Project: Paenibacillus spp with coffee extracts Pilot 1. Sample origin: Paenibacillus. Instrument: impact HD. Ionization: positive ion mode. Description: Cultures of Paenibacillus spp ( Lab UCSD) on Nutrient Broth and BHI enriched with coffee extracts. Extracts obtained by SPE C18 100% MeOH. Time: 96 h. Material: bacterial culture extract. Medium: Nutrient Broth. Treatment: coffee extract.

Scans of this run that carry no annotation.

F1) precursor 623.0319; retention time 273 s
331.942|1550 / 393.963|2524 / 413.970|1809 / 415.965|1312 / 455.983|2308 / 475.988|2458 / 477.985|3950 / 540.004|10000 / 558.014|3256 / 623.032|7213

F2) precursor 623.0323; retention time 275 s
331.941|1473 / 393.962|2520 / 413.970|1664 / 415.966|1393 / 455.982|2174 / 475.989|2305 / 477.984|4384 / 540.003|10000 / 558.014|3445 / 623.032|7725

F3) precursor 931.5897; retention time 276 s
297.203|209 / 325.200|611 / 326.210|242 / 377.172|1122 / 378.175|309 / 438.290|594 / 439.294|410 / 818.507|422 / 819.506|309 / 931.590|10000

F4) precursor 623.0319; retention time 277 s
331.942|1548 / 393.962|2858 / 413.969|1488 / 415.965|1412 / 455.981|2271 / 475.989|2420 / 477.985|4095 / 540.003|10000 / 558.015|3318 / 623.032|7303

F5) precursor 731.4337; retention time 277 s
136.046|233 / 437.270|429 / 505.259|573 / 506.262|259 / 520.301|163 / 572.343|470 / 618.346|3096 / 619.349|903 / 620.359|162 / 731.435|10000

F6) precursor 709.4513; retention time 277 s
72.039|1281 / 183.089|1221 / 185.104|1003 / 195.064|1231 / 245.164|1107 / 295.151|10000 / 296.154|1539 / 394.225|9229 / 395.228|2394 / 465.266|4260

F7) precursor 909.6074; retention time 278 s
182.093|6167 / 295.187|8540 / 394.261|4773 / 477.304|10000 / 495.314|4709 / 576.373|8711 / 577.379|2964 / 594.381|2118 / 665.423|5879 / 666.426|2534

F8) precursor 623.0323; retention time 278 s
331.942|1269 / 393.962|2263 / 413.970|1525 / 415.965|1344 / 455.982|2259 / 475.989|2223 / 477.984|3661 / 540.003|10000 / 558.014|3167 / 623.031|7147

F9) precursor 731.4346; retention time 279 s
110.035|305 / 120.047|359 / 129.070|313 / 417.241|377 / 505.254|1108 / 506.260|305 / 572.338|664 / 618.346|2610 / 619.357|482 / 731.433|10000

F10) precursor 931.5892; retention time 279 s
86.058|1002 / 155.052|1075 / 223.087|806 / 325.200|3835 / 326.202|1187 / 377.171|4521 / 378.174|1864 / 438.289|2424 / 439.292|1174 / 931.590|10000

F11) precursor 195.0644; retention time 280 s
107.025|5903 / 108.032|1476 / 110.036|2910 / 123.010|1599 / 135.061|1022 / 136.069|1043 / 138.036|10000 / 151.094|3862 / 193.146|1130 / 195.064|2505

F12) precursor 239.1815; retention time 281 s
98.939|10000 / 116.953|4170 / 134.966|1848 / 152.980|631

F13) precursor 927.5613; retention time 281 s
86.058|1802 / 155.052|2412 / 280.114|1542 / 301.162|2137 / 325.196|6167 / 377.173|10000 / 378.171|3298 / 438.288|4490 / 490.258|1694 / 927.557|8916

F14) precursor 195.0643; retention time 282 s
83.021|788 / 107.025|4214 / 108.032|1107 / 110.036|2725 / 123.010|1718 / 135.061|746 / 138.036|10000 / 151.094|2502 / 193.146|720 / 195.064|2064

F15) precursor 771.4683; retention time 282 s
70.022|575 / 86.057|1324 / 155.053|2356 / 166.061|501 / 223.087|607 / 320.147|10000 / 321.152|1783 / 339.217|1632 / 340.217|546

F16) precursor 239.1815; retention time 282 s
84.045|403 / 95.049|663 / 98.939|10000 / 99.942|485 / 105.034|447 / 116.952|4478 / 134.965|1633 / 152.975|408

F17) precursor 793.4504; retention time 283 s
86.057|196 / 195.063|232 / 320.137|159 / 335.205|189 / 343.127|199 / 646.380|2539 / 647.376|722 / 648.385|187 / 791.473|336 / 793.451|10000

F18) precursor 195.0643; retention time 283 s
107.025|1719 / 108.033|2018 / 110.037|2698 / 123.010|1597 / 135.061|787 / 138.036|10000 / 150.086|1096 / 151.094|2224 / 193.146|814 / 195.064|2473

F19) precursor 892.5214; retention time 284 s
295.183|96 / 320.152|147 / 350.228|99 / 438.290|68 / 545.365|80 / 727.430|75 / 745.452|1114 / 746.456|357 / 747.464|80 / 892.520|10000

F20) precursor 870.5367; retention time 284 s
86.057|2603 / 155.054|1807 / 297.202|1189 / 320.147|8774 / 321.151|1611 / 325.200|10000 / 326.203|1753 / 438.290|8306 / 439.292|2529 / 551.379|1544

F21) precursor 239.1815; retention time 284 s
98.939|10000 / 99.941|456 / 116.952|5098 / 134.967|1686

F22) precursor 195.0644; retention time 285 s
107.025|1365 / 108.033|3777 / 110.037|2313 / 123.010|1671 / 135.061|1432 / 138.036|10000 / 150.086|1564 / 151.094|2620 / 193.146|1155 / 195.065|2423

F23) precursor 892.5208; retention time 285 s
295.189|60 / 320.147|92 / 438.290|70 / 745.450|1499 / 746.451|497 / 747.452|96 / 892.519|10000

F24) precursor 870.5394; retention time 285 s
86.057|2076 / 155.053|1722 / 297.203|1340 / 320.148|8340 / 321.151|1678 / 325.199|10000 / 326.203|1840 / 438.289|7627 / 439.295|2079 / 551.376|1331

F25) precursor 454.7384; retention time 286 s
120.048|4602 / 222.947|1141 / 329.682|1104 / 352.687|4565 / 353.189|2395 / 358.196|1627 / 381.200|10000 / 381.700|5708 / 382.204|1843 / 454.737|4429

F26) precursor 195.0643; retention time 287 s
83.021|759 / 107.025|814 / 108.033|2407 / 110.036|2321 / 123.010|1870 / 135.061|917 / 138.036|10000 / 150.086|1086 / 151.094|1736 / 195.064|2325

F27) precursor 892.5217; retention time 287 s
295.182|99 / 320.147|190 / 352.253|96 / 439.290|91 / 455.230|109 / 545.361|107 / 745.452|1333 / 746.449|500 / 747.442|105 / 892.521|10000

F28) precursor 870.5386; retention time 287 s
86.057|3379 / 155.053|1370 / 297.204|1295 / 320.148|7754 / 321.150|1367 / 325.200|10000 / 326.201|1273 / 438.289|6826 / 439.293|1577 / 551.381|920

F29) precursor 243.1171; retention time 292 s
98.939|10000 / 116.952|3433 / 120.047|1698 / 121.042|3118 / 134.965|1698 / 154.045|1119 / 197.083|1157 / 198.094|2031 / 199.098|1078 / 241.152|2588

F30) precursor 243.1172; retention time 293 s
98.938|10000 / 116.952|3779 / 121.043|1404 / 134.966|1416 / 150.086|1103 / 154.043|1107 / 197.085|1000 / 198.092|1637 / 199.100|1531 / 241.152|1510

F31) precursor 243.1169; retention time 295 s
98.939|10000 / 116.953|3813 / 120.047|1403 / 121.044|906 / 134.965|1643 / 150.085|947 / 154.046|1236 / 198.092|877 / 199.100|1838 / 241.152|1284

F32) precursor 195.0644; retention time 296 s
83.021|858 / 110.036|2729 / 123.010|1582 / 138.036|10000 / 195.064|2250

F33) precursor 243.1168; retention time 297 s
98.939|10000 / 116.952|3132 / 120.047|2322 / 134.965|1621 / 152.980|1190 / 154.045|621 / 241.150|828

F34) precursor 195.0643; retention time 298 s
83.021|908 / 109.005|423 / 110.037|2803 / 123.009|1447 / 138.036|10000 / 139.039|426 / 195.064|2668

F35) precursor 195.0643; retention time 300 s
83.020|799 / 109.005|448 / 110.036|3157 / 123.010|1500 / 138.036|10000 / 139.039|415 / 195.064|2571

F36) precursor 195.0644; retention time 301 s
83.021|632 / 109.005|444 / 110.037|2898 / 123.010|1527 / 138.036|10000 / 139.038|429 / 195.064|2593

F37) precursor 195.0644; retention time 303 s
83.021|734 / 109.005|553 / 110.036|3113 / 123.010|1665 / 138.036|10000 / 139.039|611 / 195.064|2659

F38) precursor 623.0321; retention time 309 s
331.942|1456 / 393.962|2556 / 413.970|1701 / 415.965|1332 / 455.982|2069 / 475.988|2522 / 477.984|4216 / 540.003|10000 / 558.015|3115 / 623.031|6729

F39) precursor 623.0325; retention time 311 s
331.943|1356 / 393.963|2502 / 413.969|1653 / 415.965|1586 / 455.982|2203 / 475.989|2463 / 477.984|4028 / 540.004|10000 / 558.014|3607 / 623.031|6948

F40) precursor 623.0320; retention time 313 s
331.941|1274 / 393.962|2473 / 413.969|1407 / 415.964|1371 / 455.981|1863 / 475.989|2431 / 477.986|3755 / 540.003|10000 / 558.015|3373 / 623.031|7202

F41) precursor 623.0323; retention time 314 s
331.943|1286 / 393.963|2574 / 413.970|1488 / 415.965|1457 / 455.982|2065 / 475.990|2259 / 477.985|3773 / 540.004|10000 / 558.014|3342 / 623.031|7002

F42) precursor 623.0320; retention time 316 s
331.943|1350 / 393.963|2525 / 413.970|1536 / 415.965|1327 / 455.981|1969 / 475.988|2415 / 477.985|4007 / 540.003|10000 / 558.014|3406 / 623.032|6525

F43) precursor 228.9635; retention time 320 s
64.934|10000 / 88.037|7687 / 102.055|5423 / 107.025|3288 / 125.040|3066 / 181.071|7200

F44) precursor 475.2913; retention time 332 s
104.957|960 / 165.064|473 / 251.029|10000 / 252.032|1677 / 307.095|7686 / 308.099|1958 / 315.178|506 / 363.162|5444 / 364.166|1653 / 473.342|1166

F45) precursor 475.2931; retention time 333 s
104.957|928 / 172.952|402 / 251.029|10000 / 252.034|1063 / 307.097|9146 / 308.099|1346 / 363.162|6680 / 364.163|1167 / 419.231|569 / 473.346|952

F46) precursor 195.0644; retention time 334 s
83.020|694 / 109.006|414 / 110.037|2480 / 123.010|1661 / 138.036|10000 / 195.065|2467

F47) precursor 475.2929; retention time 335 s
104.956|675 / 251.029|10000 / 252.032|1259 / 307.095|7803 / 308.101|1917 / 363.161|4434 / 364.164|1406

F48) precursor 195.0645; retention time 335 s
83.021|789 / 109.004|579 / 110.037|3462 / 123.010|1903 / 138.036|10000 / 195.065|2629

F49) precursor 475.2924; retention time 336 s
251.029|10000 / 252.032|1493 / 307.096|8901 / 308.098|1844 / 363.162|6904 / 364.165|2152

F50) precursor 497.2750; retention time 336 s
104.955|693 / 182.927|245 / 186.971|1092 / 195.064|339 / 264.935|257 / 268.981|339 / 385.146|452 / 441.212|3503 / 442.214|1249 / 497.276|10000

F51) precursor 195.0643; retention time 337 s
83.021|779 / 109.004|561 / 110.036|2676 / 123.010|1781 / 138.036|10000 / 195.064|2175

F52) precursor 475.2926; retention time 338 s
251.029|10000 / 252.032|1554 / 307.096|7646 / 308.101|1475 / 363.161|5244 / 364.164|1196

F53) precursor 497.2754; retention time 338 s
104.957|949 / 128.920|435 / 186.970|1021 / 235.030|306 / 268.980|363 / 385.142|252 / 441.211|3821 / 442.215|1510 / 443.225|263 / 497.275|10000

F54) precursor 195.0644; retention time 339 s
83.021|917 / 109.005|430 / 110.037|2435 / 123.011|1770 / 138.036|10000 / 195.064|2302

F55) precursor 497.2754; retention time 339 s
104.957|892 / 182.922|190 / 186.969|460 / 195.065|186 / 254.963|193 / 441.210|2937 / 442.213|1252 / 443.209|228 / 497.274|10000

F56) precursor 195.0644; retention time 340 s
83.021|760 / 109.005|467 / 110.037|2418 / 123.010|1578 / 138.036|10000 / 195.064|1987

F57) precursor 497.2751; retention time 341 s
104.958|1731 / 186.973|1243 / 268.981|597 / 386.158|426 / 388.454|443 / 441.209|3887 / 442.215|1696 / 497.276|10000

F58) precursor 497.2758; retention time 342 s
64.934|463 / 104.957|1913 / 128.923|504 / 182.927|869 / 186.971|2489 / 195.064|391 / 268.978|421 / 441.208|5107 / 442.212|1295 / 497.274|10000

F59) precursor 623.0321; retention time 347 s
331.942|1454 / 393.963|2560 / 413.971|1415 / 415.965|1444 / 455.982|1894 / 475.987|2408 / 477.985|4571 / 540.004|10000 / 558.015|3935 / 623.031|8108

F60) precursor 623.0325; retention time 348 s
331.943|1316 / 393.962|2603 / 413.969|1506 / 415.964|1422 / 455.980|2124 / 475.989|2691 / 477.984|4023 / 540.003|10000 / 558.015|3092 / 623.032|7611

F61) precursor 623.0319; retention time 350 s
331.943|1239 / 393.962|2070 / 413.968|1511 / 415.966|1218 / 455.981|2074 / 475.990|2082 / 477.985|3899 / 540.003|10000 / 558.016|3082 / 623.031|7593

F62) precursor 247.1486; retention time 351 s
80.907|509 / 107.026|1777 / 120.047|1174 / 124.055|10000 / 148.057|1573 / 154.045|1350

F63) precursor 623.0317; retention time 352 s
331.942|1246 / 351.949|1129 / 393.962|1886 / 413.969|1472 / 455.982|2218 / 475.988|2371 / 477.985|3816 / 540.004|10000 / 558.015|2946 / 623.032|7549

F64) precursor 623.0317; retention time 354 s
331.941|1177 / 393.962|2419 / 413.968|1484 / 415.963|1440 / 455.982|2247 / 475.988|2378 / 477.985|3791 / 540.004|10000 / 558.015|3533 / 623.032|8165

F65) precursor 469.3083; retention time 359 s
104.955|1141 / 172.952|820 / 184.864|480 / 186.970|1388 / 254.965|560 / 469.309|10000

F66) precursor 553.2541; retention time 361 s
128.922|412 / 176.038|713 / 184.863|483 / 186.972|648 / 195.063|554 / 228.962|1066 / 419.176|1295 / 550.630|471 / 551.624|395 / 553.256|10000

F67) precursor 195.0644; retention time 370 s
83.021|656 / 109.005|428 / 110.036|2395 / 123.010|1766 / 138.036|10000 / 139.039|665 / 195.064|2678

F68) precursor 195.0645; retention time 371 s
83.021|612 / 110.037|2198 / 123.011|1367 / 138.036|10000 / 195.065|2371

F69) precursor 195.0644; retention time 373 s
83.021|916 / 109.005|521 / 110.036|2893 / 123.010|1836 / 138.036|10000 / 195.064|2427

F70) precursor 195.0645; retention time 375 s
83.021|659 / 109.005|447 / 110.036|2070 / 123.011|1172 / 138.036|10000 / 139.040|507 / 195.064|2361

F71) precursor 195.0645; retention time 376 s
83.021|836 / 109.005|459 / 110.037|2676 / 123.010|2007 / 138.036|10000 / 195.064|2338

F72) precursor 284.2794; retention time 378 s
69.028|924 / 88.039|605 / 97.028|431 / 97.063|443 / 102.055|1267 / 107.050|412 / 130.089|624 / 284.280|10000

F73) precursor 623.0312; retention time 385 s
331.942|1225 / 393.963|2837 / 413.970|1533 / 415.966|1375 / 455.983|2121 / 475.989|2844 / 477.984|4173 / 540.003|10000 / 558.015|3676 / 623.030|8581

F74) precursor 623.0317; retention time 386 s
393.962|2348 / 413.969|1726 / 415.965|1453 / 455.982|2124 / 475.990|1956 / 477.985|4534 / 540.004|10000 / 541.005|968 / 558.015|3349 / 623.033|8920

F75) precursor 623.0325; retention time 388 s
331.941|1318 / 393.962|2288 / 413.969|1674 / 415.966|1532 / 455.982|1975 / 475.990|2040 / 477.984|4254 / 540.004|10000 / 558.014|3550 / 623.033|8298

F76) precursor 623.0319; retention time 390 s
351.950|1293 / 393.962|2584 / 413.969|1901 / 415.965|1342 / 455.981|2316 / 475.988|2275 / 477.984|4397 / 540.002|10000 / 558.016|4116 / 623.032|8881

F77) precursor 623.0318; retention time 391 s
331.941|1121 / 393.961|2224 / 413.970|1373 / 415.965|1336 / 455.983|1899 / 475.991|2210 / 477.984|3463 / 540.003|10000 / 558.015|3050 / 623.032|7343

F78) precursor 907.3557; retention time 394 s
515.193|70 / 907.355|10000

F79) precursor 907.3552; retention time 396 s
515.192|126 / 907.355|10000

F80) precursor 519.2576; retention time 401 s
80.911|181 / 104.956|397 / 123.083|1041 / 184.864|814 / 242.830|227 / 361.178|414 / 444.372|582 / 517.270|168 / 517.470|628 / 519.258|10000

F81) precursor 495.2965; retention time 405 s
104.955|448 / 184.865|1763 / 186.970|469 / 226.857|416 / 284.793|276 / 301.128|366 / 329.224|287 / 413.257|340 / 495.297|10000

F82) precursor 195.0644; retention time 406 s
83.020|870 / 109.005|549 / 110.037|2441 / 123.010|1418 / 138.036|10000 / 195.064|2708

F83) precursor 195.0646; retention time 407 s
83.020|807 / 109.005|562 / 110.036|2981 / 123.010|1888 / 138.036|10000 / 195.065|2817

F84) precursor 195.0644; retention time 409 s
83.021|815 / 109.005|426 / 110.036|2418 / 123.010|1340 / 138.036|10000 / 139.039|422 / 195.064|2184

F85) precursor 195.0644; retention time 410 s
83.021|880 / 110.037|2512 / 123.010|1764 / 138.036|10000 / 195.064|2651

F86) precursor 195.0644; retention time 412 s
83.020|1111 / 109.005|674 / 110.036|2152 / 123.010|1758 / 138.036|10000 / 139.038|443 / 195.064|2668

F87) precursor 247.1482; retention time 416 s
80.907|648 / 107.025|817 / 124.054|10000 / 148.059|2612 / 165.087|1377 / 184.864|1196

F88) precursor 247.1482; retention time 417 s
80.908|720 / 107.025|1011 / 124.055|10000 / 148.058|2373 / 165.086|945 / 166.983|564 / 184.865|1100 / 189.089|416

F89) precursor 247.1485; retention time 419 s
107.025|632 / 124.054|10000 / 125.057|1323 / 148.058|3635 / 165.085|808 / 184.864|1558

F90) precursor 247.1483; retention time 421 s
83.021|570 / 107.025|964 / 124.054|10000 / 125.058|587 / 148.057|2937 / 165.087|1093 / 184.864|944

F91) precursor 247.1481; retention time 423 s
83.022|477 / 107.024|1033 / 124.054|10000 / 125.054|464 / 148.058|1687 / 165.090|582 / 184.864|1304

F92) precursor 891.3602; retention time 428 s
162.966|59 / 184.864|62 / 228.962|94 / 415.134|525 / 416.137|74 / 499.194|121 / 587.544|55 / 891.359|10000

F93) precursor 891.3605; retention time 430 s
214.943|126 / 228.965|86 / 266.876|90 / 268.980|88 / 348.878|87 / 415.135|551 / 416.148|157 / 499.182|92 / 587.537|92 / 891.359|10000

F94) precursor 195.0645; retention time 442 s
83.020|928 / 109.006|507 / 110.036|2729 / 123.011|1498 / 138.036|10000 / 195.064|1396

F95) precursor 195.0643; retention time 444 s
83.020|669 / 109.005|665 / 110.036|2090 / 123.011|1066 / 138.036|10000 / 139.038|485 / 195.065|2316

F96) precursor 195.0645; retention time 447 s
83.020|1027 / 109.005|817 / 110.037|2507 / 123.011|1135 / 138.036|10000 / 195.064|2712

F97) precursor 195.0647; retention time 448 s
83.020|1318 / 109.004|536 / 110.038|2583 / 123.010|1862 / 138.036|10000 / 139.037|549 / 195.066|3296

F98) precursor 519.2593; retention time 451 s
104.956|923 / 123.084|669 / 176.040|210 / 184.863|452 / 186.972|757 / 444.378|773 / 445.378|240 / 446.392|383 / 517.468|373 / 519.258|10000

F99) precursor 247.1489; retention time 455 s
107.025|1127 / 124.055|10000 / 148.058|2522 / 165.086|898 / 184.863|850

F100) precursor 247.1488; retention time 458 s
107.025|1169 / 124.055|10000 / 125.058|917 / 148.059|1199 / 166.981|451 / 184.865|1028
